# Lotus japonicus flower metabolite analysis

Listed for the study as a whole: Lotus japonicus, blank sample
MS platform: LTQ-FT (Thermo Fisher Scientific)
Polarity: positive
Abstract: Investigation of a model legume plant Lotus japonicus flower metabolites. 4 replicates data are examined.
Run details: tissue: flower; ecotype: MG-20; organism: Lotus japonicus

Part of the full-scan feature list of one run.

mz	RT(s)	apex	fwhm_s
372.259	2268	9.4e4	154
249.206	2269	5.3e4	6
271.189	2270	1.3e5	3
266.233	2271	3.9e4	4
927.532	2272	2.6e4	9
972.589	2272	1.7e4	8
329.229	2273	3.4e4	4
944.559	2273	1.5e5	10
253.221	2275	1.4e4	4
252.217	2275	3.6e4	4
207.159	2276	1.3e5	3
256.177	2276	8.9e4	3
285.209	2276	6.2e4	2
260.112	2277	1.5e5	3
240.181	2279	3.2e4	5
373.264	2280	1.9e4	4
252.217	2280	4.4e4	8
300.201	2281	1.0e5	3
284.207	2281	1.1e5	33
941.479	2282	5.0e4	10
964.497	2282	4.9e4	10
260.113	2282	2.7e4	4
987.573	2282	1.9e4	12
510.746	2282	1.6e4	8
256.174	2284	7.3e4	4
240.181	2284	2.9e4	7
360.275	2284	2.8e4	14
252.217	2287	3.7e4	4
261.130	2287	1.1e5	3
388.304	2287	2.8e4	3
285.211	2290	5.8e4	3
820.454	2290	2.0e4	8
260.113	2291	1.3e5	3
261.132	2291	9.9e4	3
819.451	2292	4.7e4	10
842.527	2292	1.7e4	8
388.252	2294	4.2e4	3
250.209	2294	3.9e4	3
510.746	2294	1.6e4	8
217.107	2295	5.7e4	4
301.139	2295	2.5e4	4
963.493	2295	9.5e4	23
207.158	2296	1.4e5	3
266.233	2296	4.4e4	15
944.521	2296	3.5e4	10
986.570	2297	4.2e4	9
294.260	2297	1.5e4	7
965.500	2297	1.4e4	13
344.228	2299	7.5e4	3
250.208	2300	2.5e4	3
301.140	2302	2.0e4	4
360.275	2302	2.0e4	10
305.156	2303	5.8e4	3
249.206	2303	4.9e4	6
252.215	2304	1.1e5	3
294.260	2304	1.8e4	5
285.210	2304	1.5e4	10
240.180	2307	2.7e4	4
927.495	2308	5.1e4	9
249.206	2308	4.9e4	3
349.182	2310	2.7e4	3
249.206	2312	4.2e4	4
266.233	2314	4.0e4	5
252.217	2314	3.2e4	6
335.139	2315	1.4e4	9
373.263	2317	1.7e4	5
249.206	2317	4.9e4	6
252.217	2318	3.5e4	7
294.260	2319	1.4e4	15
388.255	2320	3.4e4	3
549.180	2325	3.9e4	9
1049.197	2325	2.0e4	7
862.388	2325	1.9e4	9
332.576	2325	1.7e4	12
867.343	2325	1.5e4	5
360.275	2325	1.4e4	20
1027.215	2326	1.5e5	9
1050.291	2326	7.0e4	7
266.233	2326	5.7e4	13
260.113	2326	3.0e4	4
526.104	2326	2.7e4	12
381.082	2326	2.4e4	10
1024.215	2327	3.0e4	3
1023.229	2327	2.8e4	4
1005.233	2327	8.4e4	8
249.206	2327	6.5e4	9
639.092	2327	1.7e4	11
316.285	2327	1.6e4	9
1043.179	2327	1.6e4	7
271.188	2328	1.4e5	5
1029.221	2328	2.8e4	8
344.228	2328	2.4e4	5
818.398	2328	1.9e4	6
388.306	2328	1.5e4	10
256.176	2328	5.6e4	3
522.152	2329	1.8e4	8
391.284	2329	1.6e4	121
1025.268	2329	1.5e4	7
525.101	2330	1.1e5	10
271.188	2330	1.4e5	3
1320.622	2330	5.0e4	6
924.506	2331	2.8e4	9
1329.134	2331	1.9e4	8
207.161	2331	1.3e5	3
239.147	2332	7.4e4	3
1332.107	2332	2.3e4	4
1027.174	2332	2.0e4	7
923.503	2332	5.6e4	10
762.453	2332	1.7e4	6
743.439	2332	1.6e4	9
1072.068	2334	6.8e4	3
252.217	2334	4.0e4	11
907.508	2334	1.9e4	10
284.207	2335	1.1e5	33
761.450	2335	3.4e4	11
1088.533	2335	1.7e4	10
328.233	2337	8.8e4	21
294.260	2340	1.4e4	7
1071.068	2341	1.0e5	2
224.186	2342	1.1e5	3
300.200	2342	8.5e4	3
240.181	2342	1.5e5	3
252.217	2343	1.2e5	3
344.228	2344	2.4e4	18
250.209	2344	3.5e4	3
324.208	2344	1.5e4	6
249.206	2344	6.4e4	7
256.174	2345	7.3e4	3
1089.036	2347	3.1e4	10
574.770	2347	2.2e4	11
300.202	2348	1.2e5	3
1096.524	2348	1.8e4	5
249.206	2348	6.6e4	5
256.174	2349	7.4e4	3
328.233	2349	9.7e4	7
1114.619	2349	6.5e4	12
266.233	2349	5.5e4	9
1088.535	2349	2.6e4	10
391.284	2350	1.6e4	109
1091.506	2351	6.4e4	3
1092.496	2351	3.8e4	2
1153.514	2352	1.4e4	13
260.111	2353	1.2e5	3
207.161	2353	1.1e5	3
329.236	2354	3.3e4	3
771.287	2354	2.1e4	14
239.150	2356	7.3e4	3
388.256	2356	2.7e4	4
252.217	2358	3.3e4	6
507.316	2359	2.3e4	9
524.343	2359	2.1e4	9
260.113	2359	1.9e4	5
261.129	2360	6.7e4	3
253.222	2361	3.0e4	3
207.161	2362	1.0e5	3
250.210	2362	4.3e4	3
252.217	2362	3.0e4	4
295.267	2363	3.1e4	11
300.200	2364	1.1e5	3
372.252	2364	7.2e4	4
344.228	2364	5.6e4	3
416.285	2364	2.4e4	130
789.428	2364	2.2e4	4
240.181	2364	2.9e4	15
301.138	2365	1.7e4	3
1056.546	2365	1.0e5	10
249.206	2365	4.8e4	3
347.113	2366	5.3e4	3
252.217	2366	2.9e4	4
373.263	2369	1.9e4	5
249.206	2369	5.4e4	6
300.203	2370	9.4e4	3
260.115	2371	1.2e5	3
252.217	2372	2.9e4	8
328.229	2372	1.1e5	3
256.176	2374	8.0e4	3
266.233	2375	3.9e4	4
250.208	2377	4.4e4	3
239.148	2378	8.1e4	3
250.210	2380	4.4e4	3
260.114	2381	1.1e5	3
266.233	2381	4.1e4	9
1077.525	2381	1.9e4	11
252.217	2383	2.9e4	3
388.254	2386	2.6e4	3
249.206	2386	4.8e4	6
266.233	2388	4.0e4	9
285.209	2388	5.5e4	3
240.180	2390	1.4e5	3
771.285	2390	2.7e4	12
789.425	2391	1.5e4	11
252.217	2392	2.9e4	10
1069.558	2393	5.1e4	10
260.113	2395	8.8e4	3
240.181	2395	1.9e4	6
207.159	2397	1.0e5	3
250.209	2398	5.7e4	3
295.268	2399	1.2e5	3
266.233	2399	5.2e4	6
261.130	2400	9.5e4	3
249.206	2402	6.7e4	7
271.188	2402	3.0e4	5
266.233	2404	5.3e4	3
271.188	2405	3.3e4	9
260.112	2406	1.2e5	3
266.233	2407	5.5e4	4
795.453	2407	2.8e4	9
252.218	2408	9.9e4	3
249.206	2409	6.2e4	8
266.233	2410	5.1e4	14
256.176	2411	6.9e4	3
300.203	2413	1.1e5	3
372.252	2414	8.5e4	3
239.148	2415	8.6e4	4
283.174	2415	3.7e4	3
1070.589	2417	2.3e4	19
344.229	2421	6.7e4	3
373.264	2421	1.6e4	3
249.206	2422	6.5e4	7
252.217	2422	2.7e4	18
305.159	2422	7.8e4	3
240.181	2423	1.3e5	3
486.270	2423	3.1e4	10
271.188	2424	4.2e4	13
300.202	2425	7.1e4	3
1053.563	2425	1.8e4	18
249.206	2426	8.0e4	5
957.542	2427	9.5e4	14
239.151	2428	8.2e4	3
271.188	2428	5.8e4	4
240.180	2429	1.6e4	7
979.524	2430	1.7e4	13
344.226	2431	5.6e4	3
285.211	2431	4.5e4	2
249.206	2431	1.3e5	5
271.188	2432	7.2e4	4
699.356	2433	2.4e4	9
240.183	2434	1.2e5	3
266.233	2434	1.4e5	10
694.401	2434	7.4e4	10
677.374	2434	3.5e4	8
329.235	2435	3.4e4	3
388.253	2435	2.0e4	4
249.206	2436	1.4e5	5
285.211	2436	2.6e4	4
266.233	2437	1.5e5	4
260.113	2438	1.5e4	4
295.267	2440	8.1e4	15
267.236	2440	2.5e4	12
261.131	2440	1.4e4	7
271.188	2442	1.1e5	20
252.217	2443	1.8e4	18
240.180	2444	1.1e5	3
267.236	2444	1.8e4	4
260.113	2445	8.7e4	3
272.190	2446	9.7e4	2
283.174	2449	3.5e4	3
329.235	2450	4.0e4	3
315.086	2454	1.6e4	10
249.206	2457	7.6e4	7
252.216	2458	7.3e4	3
260.113	2459	9.4e4	3
240.181	2460	1.8e4	23
388.254	2463	3.7e4	3
249.206	2465	6.4e4	8
279.093	2465	1.4e4	12
324.151	2467	1.5e4	13
305.157	2470	5.5e4	3
300.200	2471	1.2e5	3
344.229	2472	7.3e4	3
266.233	2474	4.8e4	5
240.181	2475	1.1e5	3
283.177	2476	6.3e4	3
260.113	2477	1.9e4	14
240.179	2478	1.4e5	3
300.201	2478	1.0e5	3
249.206	2479	5.3e4	6
261.131	2480	1.4e4	6
345.092	2481	4.2e4	5
323.139	2481	1.5e4	7
266.233	2482	4.8e4	14
486.270	2482	3.3e4	10
923.500	2483	1.0e5	12
256.176	2484	1.1e5	4
346.100	2484	1.3e5	12
249.206	2484	6.3e4	6
345.092	2484	5.4e4	7
271.188	2484	4.4e4	8
711.169	2484	1.5e4	10
689.187	2485	2.6e4	8
252.217	2486	2.3e4	7
240.181	2486	1.8e4	9
285.210	2489	4.2e4	3
271.188	2489	4.1e4	8
249.206	2492	5.9e4	5
217.106	2492	1.1e5	4
300.200	2492	9.4e4	3
285.210	2492	4.2e4	3
409.162	2494	1.9e4	14
971.521	2495	1.5e4	9
249.206	2497	5.7e4	4
253.220	2498	2.8e4	3
260.113	2499	1.0e5	3
476.277	2499	5.3e4	10
252.217	2500	9.9e4	3
266.233	2500	4.8e4	7
295.267	2500	3.2e4	16
432.238	2500	3.1e4	10
240.181	2500	2.0e4	19
284.207	2502	7.1e4	7
358.259	2503	1.4e4	8
271.188	2504	4.0e4	8
207.160	2506	1.1e5	3
344.229	2507	6.8e4	3
271.188	2511	3.9e4	6
971.521	2511	1.4e4	10
345.096	2515	4.4e4	3
249.206	2515	5.5e4	6
266.233	2517	4.8e4	24
260.114	2518	8.2e4	3
240.182	2520	1.4e5	3
344.228	2520	1.8e4	5
300.201	2521	8.4e4	3
249.206	2522	5.3e4	4
256.175	2523	7.9e4	3
327.199	2523	2.4e4	2
250.211	2524	4.1e4	3
261.131	2526	1.6e4	29
217.103	2527	9.4e4	3
249.206	2527	5.4e4	4
256.176	2528	6.5e4	3
329.238	2530	4.1e4	3
388.254	2530	3.5e4	3
252.217	2530	2.2e4	19
373.263	2533	1.8e4	3
249.206	2535	5.7e4	10
240.182	2536	1.2e5	3
271.188	2536	4.0e4	7
284.207	2537	6.7e4	7
477.280	2537	1.6e4	9
256.176	2538	7.0e4	3
285.211	2538	4.6e4	3
476.277	2539	6.2e4	11
260.115	2540	7.4e4	3
266.233	2543	4.9e4	5
271.188	2543	3.8e4	7
239.148	2543	6.2e4	3
249.206	2544	5.8e4	8
272.191	2544	4.7e4	3
328.248	2544	1.3e4	10
252.216	2545	9.5e4	3
266.233	2548	4.7e4	4
260.112	2549	1.0e5	3
249.206	2550	5.6e4	7
271.188	2550	3.9e4	11
388.256	2552	3.2e4	3
252.217	2552	2.3e4	17
260.111	2553	9.9e4	4
266.233	2555	4.8e4	9
518.310	2556	6.8e4	4
344.228	2556	4.8e4	7
284.207	2556	6.9e4	16
249.206	2557	5.4e4	8
305.157	2557	1.5e4	11
518.313	2558	9.1e4	3
345.094	2558	2.7e4	3
518.312	2561	1.1e5	3
295.267	2562	6.2e4	50
313.237	2564	2.2e4	10
518.309	2565	5.8e4	3
329.238	2565	2.9e4	3
300.202	2568	9.5e4	3
518.315	2568	2.9e4	3
373.263	2568	1.6e4	4
207.160	2569	9.2e4	3
261.131	2570	1.4e4	9
252.217	2572	1.0e5	3
250.211	2573	3.9e4	3
266.233	2573	4.4e4	16
240.182	2576	1.1e5	3
249.206	2576	5.7e4	11
260.113	2576	1.5e4	7
252.217	2578	2.0e4	4
1083.574	2578	1.5e4	23
217.106	2578	1.2e5	4
307.190	2578	2.7e4	4
329.235	2579	2.9e4	3
271.188	2579	4.0e4	5
307.190	2581	1.9e4	2
252.217	2581	2.2e4	11
284.207	2582	6.7e4	23
266.233	2584	4.0e4	4
271.188	2585	3.8e4	4
271.188	2593	4.4e4	11
388.254	2594	4.1e4	3
249.206	2595	5.9e4	18
266.233	2596	4.8e4	11
329.235	2596	3.6e4	3
328.233	2599	5.5e4	25
518.315	2600	1.5e5	3
